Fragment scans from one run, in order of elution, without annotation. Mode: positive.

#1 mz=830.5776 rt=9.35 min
strong (>30%): 830.5717
medium (5-30%): 236.0322 306.1738 332.1492 334.1618 575.4995 768.5356 770.5605 771.5676 828.5466

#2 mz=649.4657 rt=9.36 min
strong (>30%): 647.4474 649.4658
medium (5-30%): 213.0719 286.1423 304.1548 462.2954 535.3263 537.3397 538.3427 589.4490

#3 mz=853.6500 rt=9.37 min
strong (>30%): 334.1649 350.1699 352.1718 853.6548
medium (5-30%): 217.1012 282.2088 288.1512 316.1568 335.1694 353.1804

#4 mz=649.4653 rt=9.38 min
strong (>30%): 649.4652
medium (5-30%): 213.0765 294.1365 304.1514 365.1886 535.3243 536.3305 537.3403 589.4299 647.4462

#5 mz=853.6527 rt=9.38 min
strong (>30%): 334.1667 352.1776 853.6611
medium (5-30%): 117.0971 280.0364 288.1741 307.1929 316.1538 335.1650 353.1726

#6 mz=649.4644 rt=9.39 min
strong (>30%): 649.4667
medium (5-30%): 213.0740 214.0784 294.1286 535.3306 537.3359 538.3386 589.4486 590.4493 647.4448

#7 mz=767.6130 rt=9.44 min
strong (>30%): 308.1499
medium (5-30%): 150.0906 184.0670 272.1364 282.3510 290.1406 306.1338 309.1435 339.1237 550.4044

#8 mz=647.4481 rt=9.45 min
strong (>30%): 211.0641 647.4543
medium (5-30%): 213.0688 294.1351 363.1574 363.1837 474.2996 475.3009 535.3337 587.4314

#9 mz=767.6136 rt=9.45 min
strong (>30%): 308.1488
medium (5-30%): 184.0824 190.9055 218.1448 262.1425 280.1546 288.1004 308.2180 359.1694 601.5361

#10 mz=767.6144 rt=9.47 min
strong (>30%): 184.0737 251.0877 306.1311 308.1471 309.1516
medium (5-30%): 234.1499 262.1476 290.1395 599.4575 767.6144

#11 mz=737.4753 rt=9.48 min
strong (>30%): 599.5029 737.4773
medium (5-30%): 109.0992 263.2353 306.2844 308.1483 575.4284 600.5103
weak (<5%): 164.0107 575.4705

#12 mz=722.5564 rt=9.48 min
strong (>30%): 244.1378 262.1424 308.1472
medium (5-30%): 174.1282 216.1369 218.1543 251.0885 280.1568 290.1376 309.1496

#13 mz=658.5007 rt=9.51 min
strong (>30%): 656.4865 658.4995
medium (5-30%): 432.2298 544.3604 546.3745 547.3769
weak (<5%): 389.2664 434.2543 545.3582 548.3719

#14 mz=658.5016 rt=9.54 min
strong (>30%): 658.5002
medium (5-30%): 434.2484 544.3645 546.3724 547.3774 656.4817
weak (<5%): 322.1264 432.2354 435.2508 545.3611

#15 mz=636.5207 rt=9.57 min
strong (>30%): 264.1208
medium (5-30%): 150.0889 163.1102 190.1216 192.1366 218.1173 236.1293 265.1248
weak (<5%): 191.1153 246.1101

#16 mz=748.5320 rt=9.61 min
strong (>30%): 688.5120 748.5278
medium (5-30%): 228.0824 236.1209 303.2368 339.2889 666.5229 689.5296 744.5132 745.5400

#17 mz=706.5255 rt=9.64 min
strong (>30%): 177.0859 193.1171 265.1786 337.2379 550.4044 594.4041 706.5304
medium (5-30%): 216.1467 259.2508 448.3532

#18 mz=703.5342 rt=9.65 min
strong (>30%): 177.0886 193.1208 265.1772 337.2315 338.2403
medium (5-30%): 194.1212 353.2683 425.3237 497.3816 550.4085

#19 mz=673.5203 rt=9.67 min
strong (>30%): 177.0880 193.1174 265.1774 337.2360
medium (5-30%): 178.0866 209.1552 354.2782 497.3825 575.5075 629.3633

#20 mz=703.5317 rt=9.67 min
strong (>30%): 177.0888 265.1813 337.2372
medium (5-30%): 137.0578 184.0687 187.1556 193.1245 231.1853 425.3179 594.3957

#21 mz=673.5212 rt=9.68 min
strong (>30%): 177.0870 193.1188 337.2343
medium (5-30%): 178.0908 194.1206 265.1770 338.2352 425.3264 497.3801 575.5049

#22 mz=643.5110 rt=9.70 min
strong (>30%): 177.0878 193.1179 337.2317
medium (5-30%): 194.1172 209.1537 338.2344 353.2666 497.3806 498.3813
weak (<5%): 148.0614

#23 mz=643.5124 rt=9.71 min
strong (>30%): 177.0874 193.1188
medium (5-30%): 178.0894 194.1200 337.2326 338.2354 497.3764
weak (<5%): 179.1011 209.1508 498.3979

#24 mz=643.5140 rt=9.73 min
strong (>30%): 177.0883 193.1191 337.2348
medium (5-30%): 178.0940 194.1210 338.2365 497.3812 498.3784
weak (<5%): 177.0519 249.1474

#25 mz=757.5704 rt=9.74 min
strong (>30%): 184.0707 575.5058 757.5605
medium (5-30%): 125.1461 164.0025 267.2568 319.2087 443.2756 621.4184 706.4339

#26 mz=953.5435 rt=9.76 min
strong (>30%): 563.2277 564.2292 619.2938 675.3512 731.4199
medium (5-30%): 163.1117 415.1776 471.2335 620.2921 732.4155

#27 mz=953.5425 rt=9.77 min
strong (>30%): 563.2258 619.2924 675.3542 731.4166
medium (5-30%): 415.1687 563.3307 564.2350 620.2927 676.3604 732.4037

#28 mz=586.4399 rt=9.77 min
strong (>30%): 418.2475 474.3145 475.3099 530.3723
medium (5-30%): 362.1839 362.2097 419.2543 474.2385 476.3199 531.3784

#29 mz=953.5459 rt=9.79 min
strong (>30%): 163.1149 415.1741 563.2238 564.2336 565.2319 619.2894 620.2980 675.3564 731.4149
medium (5-30%): 732.4122

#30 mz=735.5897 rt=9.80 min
strong (>30%): 391.2582 521.3953
medium (5-30%): 233.1268 279.1350 409.2695 427.2866 539.4000 599.5142 651.5232 735.5857

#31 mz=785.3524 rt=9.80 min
strong (>30%): 163.1084 184.0716 563.2274
medium (5-30%): 107.0481 219.1761 267.1242 457.1838 564.2274 619.2890 620.2866

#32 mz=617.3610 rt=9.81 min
strong (>30%): 219.1732
medium (5-30%): 220.1765 221.1819 333.1112 338.1230 351.1298 455.9847 475.1708 477.9786 540.0062

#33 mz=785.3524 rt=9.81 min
strong (>30%): 184.0712 563.2346 619.2881
medium (5-30%): 107.0474 108.0513 163.1125 219.1690 415.1805 620.3079 783.5773

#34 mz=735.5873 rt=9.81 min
strong (>30%): 163.1123 391.2606 521.4086 599.4810 735.5957
medium (5-30%): 149.0607 279.1431 392.2586 522.4087 732.4305

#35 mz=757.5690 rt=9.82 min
strong (>30%): 223.0625 267.0868 299.0574 757.5641
medium (5-30%): 171.0838 281.0439 285.0071 371.1027 515.3794 645.4377

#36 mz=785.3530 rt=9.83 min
strong (>30%): 184.0712
medium (5-30%): 107.0469 163.1103 297.1180 415.1781 563.2282 564.2214 575.5096 619.2919 620.2875

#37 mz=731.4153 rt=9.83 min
strong (>30%): 107.0423 149.0539 163.1093 731.4102
medium (5-30%): 163.1667 177.1614 407.2280 563.1807 563.2352 673.9357

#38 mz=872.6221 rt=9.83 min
strong (>30%): 872.6210
medium (5-30%): 219.1753 274.1406 305.1086 374.1897 420.2064 543.4107 812.6003 813.6121 870.5873

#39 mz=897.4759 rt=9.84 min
strong (>30%): 163.1112 563.2281 564.2310 619.2887 620.3013 675.3569
medium (5-30%): 362.1578 415.1719 416.1786 676.3628

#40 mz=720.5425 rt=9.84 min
strong (>30%): 452.2996 608.4298 720.5427
medium (5-30%): 123.1141 252.1185 306.1272 327.0741 392.2797 453.3032 564.4299

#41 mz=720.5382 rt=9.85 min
strong (>30%): 452.3050 564.4192 720.5449
medium (5-30%): 280.1632 324.1476 327.0790 453.2997 496.2895 548.3856 608.4037

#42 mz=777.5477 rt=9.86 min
strong (>30%): 184.0719 267.0854 777.5475
medium (5-30%): 221.0789 285.0975 330.2563 605.4042 717.5197 718.5249 775.5360

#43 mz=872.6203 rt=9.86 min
strong (>30%): 872.6191
medium (5-30%): 380.1798 812.6013 813.5969 870.6005 870.6938
weak (<5%): 148.0762 326.1447 362.1523 760.4985

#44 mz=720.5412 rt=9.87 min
strong (>30%): 608.4130 720.5403
medium (5-30%): 278.1422 324.1401 390.2687 436.2685 454.2987 496.2821 548.3934 609.4147

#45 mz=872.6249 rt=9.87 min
strong (>30%): 872.6166
medium (5-30%): 290.1759 362.1534 812.6147 870.6095
weak (<5%): 352.1855 400.2533 700.4753 761.5852 813.6092

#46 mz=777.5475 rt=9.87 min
strong (>30%): 184.0691 267.0833 775.5350 777.5518
medium (5-30%): 221.0781 249.0714 265.0643 267.0603 285.0936 717.5156

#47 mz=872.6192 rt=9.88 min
strong (>30%): 872.6218
medium (5-30%): 288.1732 316.1479 362.1644 363.1783 700.4694 760.4866 812.6015 813.6033 870.6023

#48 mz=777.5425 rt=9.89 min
strong (>30%): 184.0717 249.0740 775.5390 777.5462
medium (5-30%): 221.0784 267.0864 268.0863 285.0948 355.0652 561.5103

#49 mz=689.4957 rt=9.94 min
strong (>30%): 577.3687 689.4947
medium (5-30%): 465.2422 577.4675 578.3853
weak (<5%): 150.0574 297.1192 330.8440 353.1043 575.5198

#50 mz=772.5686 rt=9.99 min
strong (>30%): 335.2167 391.2805 772.5672
medium (5-30%): 184.0668 194.1234 322.2100 392.2765 429.2660 488.2828 519.3703

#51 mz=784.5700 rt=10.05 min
strong (>30%): 184.0730 575.5018 784.5701
medium (5-30%): 116.0684 246.1460 313.2774 439.2365 576.4990 674.4557 735.5946

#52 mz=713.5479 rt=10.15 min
strong (>30%): 433.3086 713.5529
medium (5-30%): 201.1201 433.3521 434.3056 435.3141 573.4797 574.4822 696.5358 711.1576

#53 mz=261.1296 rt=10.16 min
strong (>30%): 261.1279
medium (5-30%): 136.0782 172.9904 202.8586 216.1020 232.8714

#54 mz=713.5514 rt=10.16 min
strong (>30%): 433.3106 434.3078 713.5475
medium (5-30%): 120.9694 195.0616 239.0592 274.1810 313.1404 484.8488 573.4849

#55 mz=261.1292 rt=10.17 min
strong (>30%): 261.1288
medium (5-30%): 171.9433 173.0769 192.8736 203.0525 215.0870 215.8779 217.1422 230.8802 242.1441

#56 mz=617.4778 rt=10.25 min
strong (>30%): 186.0139 294.0756 433.1662 433.2814 539.9974 586.2642 614.7523 615.5738 617.4764
medium (5-30%): 558.0162

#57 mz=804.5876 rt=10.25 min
strong (>30%): 146.9829 619.4645 743.4474
medium (5-30%): 439.2092 506.1992 586.9301 599.5051 621.5118 692.4846 744.4589

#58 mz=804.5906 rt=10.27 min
strong (>30%): 146.9838 619.4595 804.5898
medium (5-30%): 225.1142 389.2766 611.3901 621.4805 743.4698 744.4683 802.5306

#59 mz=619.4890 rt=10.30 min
strong (>30%): 393.9710 477.9890 540.0021 619.4889
medium (5-30%): 331.9535 413.9803 415.9701 455.9854 475.9901 558.0201

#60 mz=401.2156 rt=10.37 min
strong (>30%): 352.6804 353.1779 353.6780
medium (5-30%): 246.0875 264.1019 271.1045 278.0825 343.0222 347.9962 354.1723

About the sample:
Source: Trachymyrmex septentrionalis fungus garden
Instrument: maXis
Method: C18 UHPLC, maXis Q-TOF ESI
Material: fungus garden
Extract: DCM:MeOH 2:1
Project: 20180213 NSF FGA metadata MassIVE
MassIVE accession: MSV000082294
